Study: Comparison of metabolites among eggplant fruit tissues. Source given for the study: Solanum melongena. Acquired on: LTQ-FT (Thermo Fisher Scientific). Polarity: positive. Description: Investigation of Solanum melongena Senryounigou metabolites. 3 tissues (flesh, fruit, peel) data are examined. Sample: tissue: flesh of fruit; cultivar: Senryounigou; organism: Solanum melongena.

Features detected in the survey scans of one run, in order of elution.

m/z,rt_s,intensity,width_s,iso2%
569.806,2658,9.0e2,20,-
1123.439,2658,7.9e2,22,-
711.518,2658,7.7e2,25,-
1119.782,2660,1.5e3,23,-
304.641,2660,1.4e3,30,-
741.543,2660,9.5e2,44,-
1133.569,2660,7.2e2,42,-
625.248,2660,6.1e2,28,-
997.767,2663,1.5e3,122,-
1118.598,2663,8.7e2,33,-
740.562,2663,7.3e2,22,-
780.554,2666,1.2e3,75,-
1141.708,2666,8.7e2,31,-
1125.599,2666,7.7e2,20,-
235.168,2666,5.2e2,26,-
236.184,2669,2.9e3,34,-
1101.616,2669,1.3e3,80,-
711.463,2669,7.3e2,15,-
378.057,2669,6.3e2,26,-
1139.526,2672,1.3e3,67,-
189.015,2672,1.2e3,64,-
1141.748,2672,9.7e2,53,-
377.041,2675,2.6e3,91,-
378.016,2675,2.0e3,14,-
1104.721,2675,8.1e2,17,-
540.961,2675,6.2e2,15,-
1119.696,2678,2.7e3,23,-
304.640,2678,1.2e3,20,-
377.025,2678,7.7e2,53,-
377.032,2678,6.8e2,31,-
609.243,2680,1.3e3,157,-
811.446,2680,9.7e2,34,-
727.510,2683,2.3e3,135,-
810.961,2683,1.2e3,94,-
610.234,2683,9.1e2,26,-
540.593,2683,8.8e2,34,-
559.353,2683,8.3e2,14,-
811.358,2683,5.9e2,28,-
607.265,2686,1.2e3,116,-
810.393,2689,9.4e2,45,-
702.527,2689,7.5e2,48,-
379.025,2689,7.0e2,39,-
1123.591,2692,2.6e3,119,-
378.016,2692,2.1e3,36,-
1101.827,2692,1.1e3,41,-
562.322,2692,1.0e3,69,-
702.473,2692,8.6e2,25,-
1141.580,2692,7.8e2,19,-
380.024,2694,1.5e3,203,-
379.031,2694,1.1e3,229,-
569.805,2694,9.6e2,38,-
1139.443,2694,8.3e2,25,-
379.044,2694,5.6e2,14,-
1014.793,2697,1.0e3,37,-
1139.476,2697,7.8e2,35,-
1121.728,2700,1.2e3,35,-
1119.826,2700,9.8e2,17,-
1118.554,2700,8.8e2,19,-
726.473,2700,5.9e2,19,-
376.019,2705,2.1e3,61,-
378.050,2705,7.7e2,33,-
1020.753,2708,1.0e3,28,-
1133.793,2711,1.4e3,117,-
570.309,2711,7.9e2,27,-
304.640,2713,1.6e3,57,-
1052.809,2713,1.0e3,56,-
610.298,2713,6.7e2,22,-
1102.836,2713,6.2e2,24,-
1124.783,2716,2.2e3,41,-
1102.617,2716,1.8e3,19,-
376.048,2716,1.7e3,266,-
1118.647,2716,1.6e3,72,-
1125.599,2716,1.0e3,73,-
1132.569,2716,9.8e2,128,-
188.017,2716,9.1e2,90,-
1118.580,2716,7.9e2,35,-
1102.538,2716,7.5e2,38,-
188.017,2719,1.3e3,47,-
1103.584,2719,6.5e2,33,-
1140.410,2719,6.1e2,27,-
378.055,2719,5.9e2,24,-
726.497,2721,1.4e3,44,-
725.427,2724,7.8e2,22,-
707.432,2727,2.1e3,95,-
740.459,2727,1.5e3,30,-
707.398,2727,1.3e3,82,-
607.266,2727,1.1e3,16,-
1126.711,2727,1.0e3,27,-
810.459,2727,8.0e2,25,-
561.832,2727,7.7e2,33,-
728.545,2727,7.4e2,24,-
236.184,2730,2.8e3,49,-
376.019,2732,1.8e3,25,-
1015.795,2732,9.7e2,33,-
810.327,2732,6.3e2,16,-
551.853,2735,1.7e3,38,-
1132.660,2735,1.1e3,60,-
1120.696,2735,1.0e3,38,-
610.308,2735,7.4e2,73,-
1140.489,2738,8.1e2,38,-
1118.552,2743,9.1e2,27,-
728.506,2743,6.3e2,14,-
1101.610,2746,1.3e3,33,-
724.440,2746,1.2e3,103,-
724.471,2746,9.7e2,44,-
1141.618,2746,8.9e2,30,-
380.018,2746,6.5e2,14,-
738.489,2746,5.9e2,16,-
189.014,2746,5.7e2,27,-
304.641,2751,1.4e3,92,-
1133.572,2751,7.9e2,41,-
709.481,2754,2.9e3,68,-
595.472,2754,2.4e3,103,-
738.433,2754,6.5e2,22,-
810.394,2757,1.1e3,54,-
1132.615,2757,9.7e2,239,-
1118.857,2757,8.3e2,25,-
117.589,2757,7.8e2,87,-
609.268,2760,2.0e3,79,-
1119.816,2760,1.1e3,38,-
569.806,2760,7.4e2,11,-
1119.694,2762,2.6e3,22,-
709.472,2762,2.1e3,30,-
1147.759,2762,1.3e3,104,-
1040.810,2762,1.0e3,35,-
1102.645,2762,9.6e2,27,-
380.038,2765,1.9e3,117,-
810.942,2765,9.8e2,54,-
1133.668,2765,9.7e2,38,-
1134.795,2765,9.3e2,41,-
1118.600,2765,6.7e2,27,-
1124.783,2768,1.4e3,35,-
1119.596,2768,9.6e2,16,-
378.008,2771,8.5e2,19,-
728.559,2771,7.4e2,24,-
382.029,2773,1.3e3,41,-
707.416,2773,1.3e3,158,-
1494.467,2773,1.3e3,16,-
729.446,2773,1.1e3,46,-
702.473,2773,1.1e3,65,-
702.527,2773,8.8e2,38,-
1103.723,2776,1.4e3,24,-
1038.782,2776,1.1e3,44,-
810.894,2779,9.6e2,44,-
541.282,2781,1.4e3,16,-
724.470,2781,9.8e2,14,-
1123.902,2781,5.4e2,22,-
376.019,2784,2.1e3,52,-
1119.635,2784,8.5e2,35,-
1125.763,2784,7.1e2,19,-
765.534,2787,1.4e3,33,-
1019.769,2787,1.4e3,35,-
1332.035,2787,1.1e3,33,-
738.529,2787,8.3e2,41,-
308.001,2790,1.5e3,33,-
742.539,2790,1.4e3,57,-
1133.618,2790,1.0e3,22,-
1036.705,2790,8.1e2,41,-
1118.630,2792,1.4e3,22,-
380.042,2792,1.3e3,90,-
1102.834,2792,7.7e2,33,-
570.327,2792,7.3e2,16,-
569.835,2792,7.2e2,27,-
540.947,2795,2.6e3,30,-
378.016,2795,2.4e3,103,-
871.601,2795,1.4e3,92,-
377.027,2795,4.8e2,33,-
707.476,2798,1.5e3,46,-
1052.803,2798,1.3e3,35,-
1102.582,2798,1.1e3,117,-
725.520,2798,9.3e2,35,-
810.828,2798,8.3e2,52,-
609.267,2800,1.5e3,27,-
1141.617,2800,1.2e3,79,-
729.527,2800,9.9e2,30,-
707.492,2800,9.8e2,30,-
1133.710,2803,2.2e3,22,-
1124.763,2806,2.4e3,177,-
724.529,2806,1.1e3,109,-
866.255,2809,3.0e3,11,-
1132.659,2809,1.2e3,87,-
377.033,2809,9.8e2,33,-
1014.793,2811,1.6e3,111,-
998.769,2811,1.1e3,79,-
611.288,2811,1.0e3,27,-
1102.624,2811,9.9e2,35,-
550.829,2811,6.2e2,16,-
707.448,2814,1.1e3,62,-
378.049,2814,9.9e2,65,-
610.298,2814,9.5e2,60,-
610.248,2814,6.9e2,16,-
1316.743,2817,1.8e3,117,-
1121.732,2817,9.9e2,19,-
235.176,2819,2.2e3,74,-
376.053,2819,8.8e2,165,-
726.498,2822,1.8e3,59,-
1139.525,2822,1.3e3,54,-
380.026,2822,1.2e3,227,-
810.393,2822,8.4e2,16,-
1139.446,2822,7.0e2,35,-
